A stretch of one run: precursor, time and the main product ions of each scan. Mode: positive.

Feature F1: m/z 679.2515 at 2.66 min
(163.085; 3),(225.044; 3),(233.079; 4),(264.084; 4),(334.979; 3),(337.107; 50),(338.110; 15),(338.157; 3),(348.012; 3),(355.094; 4),(362.981; 4),(365.080; 3),(365.140; 100),(365.210; 5),(366.140; 23),(367.146; 5),(368.138; 4),(387.061; 3),(409.057; 4),(419.094; 3),(421.144; 4),(455.039; 3),(493.076; 3),(518.136; 3),(521.272; 3),(557.204; 3),(592.042; 3),(618.291; 3)

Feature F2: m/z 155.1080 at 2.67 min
(95.086; 100),(105.033; 35),(109.065; 43),(109.101; 52),(110.026; 65),(123.042; 72),(131.973; 61),(135.944; 41),(137.098; 59),(139.076; 45),(146.985; 41)

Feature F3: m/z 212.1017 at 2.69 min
(75.026; 2),(93.068; 4),(96.091; 2),(105.035; 42),(106.039; 9),(123.042; 2),(133.108; 4),(135.115; 2),(136.117; 3),(147.990; 3),(149.061; 100),(150.065; 12),(151.023; 2),(151.062; 2),(156.995; 2),(169.101; 3),(170.980; 2),(173.008; 2),(176.150; 3),(177.127; 2),(180.062; 3),(188.855; 3),(189.063; 2),(191.064; 3),(193.119; 6),(193.160; 2),(195.106; 2),(196.128; 3)

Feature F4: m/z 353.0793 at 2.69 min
(102.058; 25),(114.095; 22),(163.076; 22),(175.104; 13),(211.137; 21),(233.026; 19),(247.121; 27),(257.264; 9),(264.100; 31),(282.087; 22),(283.755; 16),(283.825; 9),(292.164; 10),(295.060; 33),(295.142; 15),(306.168; 26),(308.202; 35),(308.251; 16),(309.086; 15),(312.035; 13),(313.048; 17),(331.224; 21),(332.916; 13),(333.278; 24),(334.306; 20),(351.176; 25),(351.216; 35),(353.075; 100)

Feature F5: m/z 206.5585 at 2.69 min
(94.069; 17),(95.090; 55),(105.037; 90),(134.974; 44),(141.090; 100),(145.893; 22),(149.094; 47),(151.084; 36),(161.003; 55),(165.100; 50),(165.133; 29),(171.097; 51),(179.000; 41),(187.129; 31),(195.049; 56),(197.016; 49)

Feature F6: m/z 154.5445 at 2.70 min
(82.072; 88),(95.093; 97),(109.100; 79),(113.068; 61),(118.923; 82),(126.059; 73),(127.111; 100),(137.103; 90),(140.060; 87)

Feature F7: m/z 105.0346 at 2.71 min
(79.016; 18),(90.019; 21),(105.034; 100)

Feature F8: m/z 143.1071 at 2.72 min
(84.962; 46),(85.064; 38),(97.103; 31),(98.057; 32),(102.034; 39),(107.087; 24),(107.948; 33),(108.085; 13),(115.070; 29),(125.021; 21),(125.061; 38),(125.094; 100),(125.990; 28),(127.083; 19),(143.109; 71)

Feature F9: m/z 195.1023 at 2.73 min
(82.940; 45),(105.037; 55),(114.012; 75),(129.004; 7),(130.933; 51),(133.089; 58),(135.043; 56),(135.962; 64),(148.105; 40),(153.951; 19),(161.079; 61),(161.114; 43),(167.821; 55),(171.050; 68),(171.962; 76),(172.977; 62),(193.014; 39),(195.100; 100)

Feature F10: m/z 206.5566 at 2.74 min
(105.034; 67),(125.097; 97),(141.100; 60),(160.993; 73),(164.913; 54),(166.046; 61),(173.045; 26),(177.156; 100),(178.997; 36),(187.027; 57),(190.084; 89),(197.010; 93),(198.034; 69)

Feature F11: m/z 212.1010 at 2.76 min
(76.032; 3),(93.070; 3),(99.048; 3),(105.034; 38),(106.039; 11),(107.017; 2),(111.077; 3),(131.145; 3),(135.062; 3),(135.134; 3),(146.879; 1),(149.000; 2),(149.026; 3),(149.061; 100),(149.143; 2),(150.066; 8),(151.063; 3),(157.993; 2),(162.029; 3),(163.027; 2),(173.029; 2),(177.114; 2),(177.829; 1),(193.086; 3),(195.119; 3),(197.014; 3)

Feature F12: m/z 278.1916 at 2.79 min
(90.053; 24),(105.074; 30),(117.073; 29),(123.082; 23),(155.087; 21),(159.087; 17),(177.162; 29),(178.123; 14),(179.088; 21),(181.123; 28),(190.125; 21),(192.096; 20),(193.100; 23),(194.107; 22),(202.074; 28),(204.088; 16),(205.099; 20),(227.083; 25),(228.172; 6),(233.132; 21),(237.113; 21),(243.159; 19),(257.031; 17),(267.051; 20),(267.168; 17),(278.192; 100)

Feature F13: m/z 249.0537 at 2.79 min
(105.036; 48),(137.105; 100),(145.090; 85),(171.066; 74),(173.063; 45),(180.007; 88),(187.111; 51),(193.116; 42),(197.003; 68),(206.047; 60),(212.132; 74),(214.763; 54),(215.025; 97),(231.142; 88),(232.071; 58),(233.111; 92),(233.162; 66),(238.201; 9),(249.057; 69)

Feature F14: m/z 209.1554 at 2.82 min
(85.983; 11),(97.993; 8),(98.864; 6),(99.048; 8),(99.127; 9),(105.034; 34),(123.047; 7),(127.079; 8),(148.021; 8),(149.061; 100),(149.134; 6),(150.023; 3),(151.042; 9),(153.097; 5),(163.078; 6),(169.013; 6),(173.134; 5),(177.054; 6),(182.985; 7),(186.997; 9),(189.044; 6),(189.107; 7),(191.077; 5),(197.011; 9)

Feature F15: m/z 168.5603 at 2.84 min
(82.029; 81),(97.991; 89),(105.038; 76),(106.036; 76),(110.061; 79),(122.114; 100),(123.086; 58),(125.095; 52),(125.988; 85),(127.001; 73),(139.011; 68),(141.055; 94),(141.124; 94),(149.044; 94),(151.055; 63),(151.078; 82),(151.110; 89)

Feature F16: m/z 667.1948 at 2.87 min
(191.015; 16),(233.084; 13),(259.975; 15),(283.173; 14),(319.034; 21),(323.149; 17),(325.038; 14),(337.106; 17),(351.123; 22),(351.168; 21),(353.082; 100),(353.138; 21),(354.173; 19),(355.000; 15),(355.092; 29),(355.281; 34),(364.957; 21),(382.087; 15),(453.049; 14),(460.978; 14),(510.590; 19),(510.981; 15),(525.015; 16),(537.071; 20),(545.558; 19),(559.544; 22),(633.310; 15),(636.130; 15)

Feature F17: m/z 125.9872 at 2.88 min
(84.959; 100),(109.035; 56)

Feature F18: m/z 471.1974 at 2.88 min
(119.101; 13),(132.103; 13),(136.015; 11),(151.020; 13),(163.075; 13),(171.055; 12),(194.958; 12),(220.048; 14),(233.078; 14),(235.078; 15),(239.143; 13),(260.045; 17),(261.107; 100),(262.116; 42),(262.146; 14),(263.132; 16),(267.061; 14),(289.080; 13),(301.003; 15),(313.086; 13),(317.144; 14),(334.095; 12),(337.106; 24),(353.810; 14),(409.344; 11),(427.112; 16),(437.083; 11),(437.182; 16)

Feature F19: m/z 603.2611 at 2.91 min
(150.062; 25),(163.073; 22),(180.001; 21),(223.024; 25),(239.088; 19),(249.113; 20),(250.058; 18),(261.109; 33),(263.138; 22),(267.045; 28),(278.051; 20),(285.059; 21),(286.063; 18),(289.057; 21),(303.183; 18),(312.046; 24),(337.105; 32),(348.075; 29),(365.134; 100),(366.143; 22),(372.089; 18),(409.055; 19),(414.144; 20),(445.094; 21),(508.148; 22),(514.662; 25),(529.107; 21),(569.209; 26)

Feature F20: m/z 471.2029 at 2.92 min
(163.081; 33),(164.080; 30),(164.993; 25),(197.014; 40),(223.119; 38),(232.022; 37),(233.082; 100),(245.072; 28),(261.113; 74),(262.107; 26),(262.128; 29),(263.119; 32),(267.058; 27),(292.134; 27),(294.937; 30),(323.109; 34),(324.228; 29),(333.021; 29),(337.087; 27),(338.111; 28),(338.137; 28),(359.154; 41),(372.089; 26),(450.175; 25),(453.348; 43),(468.343; 35),(469.049; 30),(469.251; 33)

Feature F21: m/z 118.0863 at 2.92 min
(99.050; 12),(118.086; 100)

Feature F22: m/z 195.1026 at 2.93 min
(89.058; 82),(105.029; 68),(133.096; 89),(167.070; 94),(169.137; 66),(170.970; 58),(177.093; 100),(179.064; 73)

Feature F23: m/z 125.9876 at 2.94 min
(81.068; 100),(84.959; 91),(95.094; 7),(97.109; 54),(97.991; 57)

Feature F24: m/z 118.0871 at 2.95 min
(99.946; 16),(100.113; 7),(101.978; 24),(118.088; 100)

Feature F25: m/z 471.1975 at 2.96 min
(87.049; 22),(132.098; 26),(149.058; 22),(157.067; 28),(157.100; 25),(163.073; 21),(182.082; 25),(195.110; 25),(197.050; 23),(199.053; 25),(212.984; 31),(219.014; 21),(231.214; 23),(233.074; 63),(234.085; 57),(247.090; 29),(261.111; 100),(262.108; 54),(267.155; 21),(295.196; 22),(309.061; 22),(312.042; 51),(339.106; 21),(348.104; 23),(349.129; 28),(389.096; 21),(402.220; 24),(434.074; 25)

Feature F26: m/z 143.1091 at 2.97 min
(80.015; 38),(82.075; 30),(84.961; 77),(85.064; 31),(88.928; 19),(97.967; 26),(98.065; 37),(105.037; 26),(107.084; 23),(113.974; 34),(124.027; 10),(124.092; 37),(125.098; 69),(125.989; 38),(126.099; 32),(143.107; 100)

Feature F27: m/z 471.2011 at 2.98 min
(132.103; 17),(161.003; 18),(233.080; 23),(233.119; 21),(238.968; 15),(248.207; 14),(251.112; 13),(252.045; 20),(259.078; 15),(260.099; 14),(261.111; 100),(261.145; 19),(262.112; 34),(267.070; 24),(283.155; 17),(321.199; 16),(325.062; 17),(330.052; 15),(337.102; 15),(339.227; 22),(359.018; 13),(359.146; 14),(390.042; 17),(427.264; 17),(434.065; 15),(436.048; 25),(437.045; 15),(439.184; 16)

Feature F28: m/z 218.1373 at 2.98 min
(83.047; 32),(89.093; 30),(99.982; 34),(105.034; 100),(106.044; 50),(125.057; 37),(127.041; 30),(132.100; 41),(141.093; 44),(160.134; 32),(160.992; 44),(173.100; 42),(182.093; 30),(183.103; 54),(183.140; 29),(183.167; 32),(186.017; 48),(190.065; 36),(195.048; 72),(198.048; 35),(200.990; 32),(201.151; 38),(204.057; 37),(205.018; 37),(208.135; 46),(208.893; 35),(212.995; 29),(218.135; 37)

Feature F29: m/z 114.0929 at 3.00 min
(97.062; 21),(112.032; 2),(114.093; 100)

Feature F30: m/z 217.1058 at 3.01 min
(97.099; 23),(105.035; 100),(107.048; 24),(109.100; 21),(111.081; 20),(121.098; 19),(123.060; 25),(137.095; 30),(141.085; 32),(143.045; 25),(155.018; 31),(155.105; 38),(157.117; 27),(160.988; 19),(163.045; 20),(165.097; 24),(170.980; 32),(179.001; 67),(183.096; 40),(184.105; 25),(195.052; 69),(196.050; 25),(197.010; 28),(201.106; 23),(204.060; 30),(207.061; 27),(207.095; 27),(217.108; 42)

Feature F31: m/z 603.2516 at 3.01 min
(215.019; 20),(233.107; 19),(261.103; 23),(262.125; 18),(267.044; 20),(283.035; 18),(289.141; 37),(290.078; 20),(290.135; 18),(293.174; 20),(337.106; 31),(338.100; 21),(365.133; 100),(401.044; 18),(409.053; 32),(443.719; 32),(445.144; 26),(448.998; 20),(491.028; 19),(522.611; 19),(549.105; 22),(551.217; 21),(562.983; 21),(565.180; 17),(569.199; 21),(581.990; 20),(583.031; 22),(596.043; 18)

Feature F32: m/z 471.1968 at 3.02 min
(141.015; 24),(142.950; 24),(149.070; 24),(150.057; 22),(155.995; 25),(212.160; 21),(225.011; 23),(225.148; 26),(233.078; 54),(234.098; 21),(261.111; 100),(262.108; 51),(270.146; 22),(283.129; 25),(286.070; 25),(297.207; 29),(332.088; 23),(341.251; 26),(343.166; 25),(358.100; 21),(361.032; 32),(369.657; 21),(372.188; 24),(381.060; 31),(385.068; 26),(385.263; 36),(409.250; 22),(417.069; 23)

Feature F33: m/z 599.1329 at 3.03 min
(136.080; 44),(160.990; 29),(249.043; 31),(265.147; 31),(283.122; 28),(283.151; 56),(303.031; 27),(313.103; 43),(337.113; 79),(338.100; 25),(339.106; 29),(345.221; 28),(365.144; 25),(389.038; 30),(390.046; 27),(391.052; 24),(397.176; 34),(407.059; 100),(407.121; 27),(408.066; 36),(409.047; 33),(478.977; 24),(480.653; 36),(525.086; 26),(540.137; 32),(555.018; 38),(563.152; 27),(597.106; 29)

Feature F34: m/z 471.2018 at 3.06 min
(132.100; 46),(160.990; 28),(173.134; 40),(215.022; 24),(225.041; 26),(226.912; 27),(233.087; 55),(245.069; 31),(261.111; 100),(261.158; 33),(262.117; 62),(263.125; 27),(264.129; 27),(265.133; 36),(267.051; 24),(337.103; 39),(338.099; 31),(365.138; 26),(374.108; 23),(375.231; 33),(381.045; 29),(401.136; 24),(401.737; 35),(404.159; 39),(408.005; 35),(413.500; 25),(427.309; 37),(469.221; 38)

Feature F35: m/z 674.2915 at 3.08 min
(149.062; 85),(163.076; 100),(163.105; 33),(164.079; 36),(221.113; 29),(240.858; 32),(291.007; 28),(315.120; 29),(334.012; 26),(337.109; 75),(343.161; 95),(343.204; 30),(346.056; 31),(349.853; 31),(351.991; 27),(364.998; 28),(365.135; 77),(383.868; 25),(416.088; 38),(427.022; 32),(435.069; 25),(463.370; 33),(473.066; 34),(487.125; 27),(511.051; 26),(621.805; 30),(636.309; 25),(653.889; 26)

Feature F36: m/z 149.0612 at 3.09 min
(84.960; 3),(105.036; 16),(106.038; 2),(106.053; 2),(112.897; 2),(113.055; 2),(121.033; 3),(130.007; 3),(130.102; 3),(132.000; 3),(137.077; 2),(145.922; 3),(149.061; 100)

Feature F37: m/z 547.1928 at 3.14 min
(145.963; 2),(163.850; 3),(168.883; 2),(184.143; 3),(209.077; 2),(217.097; 2),(227.148; 2),(233.080; 20),(234.082; 5),(234.123; 2),(243.072; 2),(288.357; 2),(296.297; 2),(307.152; 4),(337.105; 100),(337.176; 4),(337.185; 2),(337.196; 3),(338.023; 3),(338.109; 22),(338.156; 5),(339.109; 3),(349.210; 2),(407.052; 2),(501.203; 2),(518.746; 2),(531.304; 2),(545.380; 3)

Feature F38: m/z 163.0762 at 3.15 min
(78.915; 30),(100.995; 36),(105.035; 65),(106.037; 42),(107.083; 31),(114.072; 25),(114.970; 26),(134.095; 22),(139.865; 50),(139.985; 19),(144.112; 30),(163.076; 100)

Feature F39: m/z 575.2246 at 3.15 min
(119.940; 8),(182.144; 7),(185.053; 7),(191.069; 8),(213.100; 8),(233.077; 12),(233.107; 8),(251.024; 11),(261.111; 42),(261.144; 8),(262.113; 20),(262.861; 7),(293.191; 10),(332.147; 8),(337.106; 82),(338.107; 15),(365.139; 100),(366.135; 21),(366.212; 9),(366.446; 9),(367.075; 8),(367.146; 8),(389.124; 9),(429.082; 9),(432.064; 8),(435.098; 14),(541.174; 8),(541.229; 9)

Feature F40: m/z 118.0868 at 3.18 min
(96.514; 20),(100.384; 16),(110.245; 13),(118.088; 100)

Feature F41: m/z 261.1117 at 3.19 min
(97.103; 12),(105.031; 31),(127.075; 20),(143.109; 15),(144.129; 2),(155.110; 23),(173.118; 12),(177.161; 19),(184.078; 23),(197.011; 17),(215.089; 21),(217.065; 11),(225.125; 22),(227.136; 19),(227.163; 15),(235.075; 17),(243.047; 19),(243.147; 21),(252.130; 16),(261.112; 100)

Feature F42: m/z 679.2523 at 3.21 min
(105.032; 3),(149.060; 3),(209.129; 3),(234.071; 4),(241.004; 3),(254.146; 3),(262.120; 5),(273.187; 3),(309.058; 3),(317.123; 4),(337.106; 65),(337.202; 4),(338.112; 14),(338.145; 4),(365.040; 4),(365.138; 100),(366.144; 21),(366.215; 5),(367.149; 7),(367.205; 4),(367.955; 3),(367.997; 4),(368.150; 3),(392.280; 3),(446.136; 4),(541.049; 4),(642.140; 3),(677.347; 3)

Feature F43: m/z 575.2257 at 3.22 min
(84.927; 12),(149.060; 25),(195.122; 11),(197.012; 11),(201.194; 17),(207.124; 11),(233.079; 32),(243.102; 14),(261.111; 52),(265.103; 11),(267.055; 13),(297.918; 13),(335.008; 10),(335.967; 13),(337.108; 100),(338.107; 13),(339.134; 11),(340.103; 10),(362.810; 12),(365.138; 100),(365.192; 12),(366.140; 31),(368.035; 11),(416.052; 12),(435.091; 10),(445.506; 14),(471.274; 11),(539.333; 11)

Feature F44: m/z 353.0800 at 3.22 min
(103.083; 65),(135.115; 49),(139.997; 44),(152.102; 48),(179.006; 56),(179.112; 42),(181.091; 44),(183.097; 57),(191.108; 25),(209.137; 41),(222.061; 29),(223.093; 41),(225.116; 48),(227.101; 61),(237.113; 43),(245.082; 53),(267.064; 39),(283.036; 35),(292.137; 37),(315.070; 45),(317.208; 32),(330.046; 58),(334.290; 52),(337.107; 36),(351.007; 36),(351.153; 35),(351.216; 100),(353.082; 38)

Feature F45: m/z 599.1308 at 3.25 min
(99.988; 32),(164.985; 29),(165.097; 43),(179.000; 34),(243.094; 25),(261.116; 35),(283.028; 26),(284.153; 31),(285.102; 25),(310.012; 35),(311.193; 26),(353.062; 30),(363.044; 26),(371.088; 34),(389.040; 43),(391.040; 27),(402.056; 37),(407.053; 100),(408.062; 31),(408.093; 33),(419.024; 35),(437.052; 28),(437.178; 34),(451.061; 26),(459.092; 33),(563.178; 27),(563.253; 26),(583.093; 30)

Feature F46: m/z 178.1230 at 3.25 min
(86.867; 48),(89.915; 71),(119.049; 71),(128.946; 77),(137.072; 57),(150.018; 68),(154.079; 100),(158.981; 70),(161.084; 80),(163.886; 9)

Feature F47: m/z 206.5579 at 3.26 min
(77.044; 56),(83.014; 47),(100.863; 37),(105.036; 100),(105.070; 55),(106.044; 58),(110.956; 37),(171.100; 37),(177.085; 39),(179.016; 33),(188.102; 46),(191.132; 52),(194.101; 41),(195.047; 61),(197.020; 32),(202.979; 30)

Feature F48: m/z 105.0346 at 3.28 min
(88.526; 35),(94.394; 19),(105.036; 100)

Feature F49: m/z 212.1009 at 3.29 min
(77.926; 5),(81.070; 6),(86.026; 6),(89.052; 1),(91.055; 5),(95.092; 5),(100.048; 5),(105.034; 52),(105.056; 5),(106.039; 4),(120.845; 7),(123.069; 6),(133.098; 5),(136.122; 6),(146.011; 3),(149.060; 100),(150.065; 23),(150.094; 3),(150.152; 4),(151.069; 3),(153.090; 6),(175.148; 5),(179.000; 5),(191.069; 7),(195.121; 5),(197.075; 4),(209.097; 4)

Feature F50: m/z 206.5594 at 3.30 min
(93.064; 50),(99.050; 47),(105.036; 100),(106.038; 40),(133.114; 39),(147.118; 63),(147.135; 28),(149.058; 22),(161.988; 39),(165.123; 53),(166.103; 47),(171.105; 32),(179.045; 46),(180.009; 46),(197.006; 16),(204.057; 51)

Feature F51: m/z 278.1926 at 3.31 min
(91.063; 26),(95.088; 21),(105.042; 19),(165.084; 22),(173.157; 31),(179.002; 12),(179.080; 24),(186.052; 13),(191.092; 16),(192.095; 17),(203.098; 21),(204.040; 30),(204.088; 10),(205.075; 29),(215.019; 8),(218.110; 18),(231.111; 21),(233.127; 51),(234.110; 14),(238.081; 22),(243.147; 19),(258.093; 5),(260.205; 23),(263.148; 24),(269.092; 11),(278.191; 100)

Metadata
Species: Homo sapiens
Instrument: maXis
Preparation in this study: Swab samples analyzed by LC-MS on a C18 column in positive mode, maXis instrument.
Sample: method: C18 column, positive mode, maXis; material: skin swab, foot
Dataset: Surferbiome London
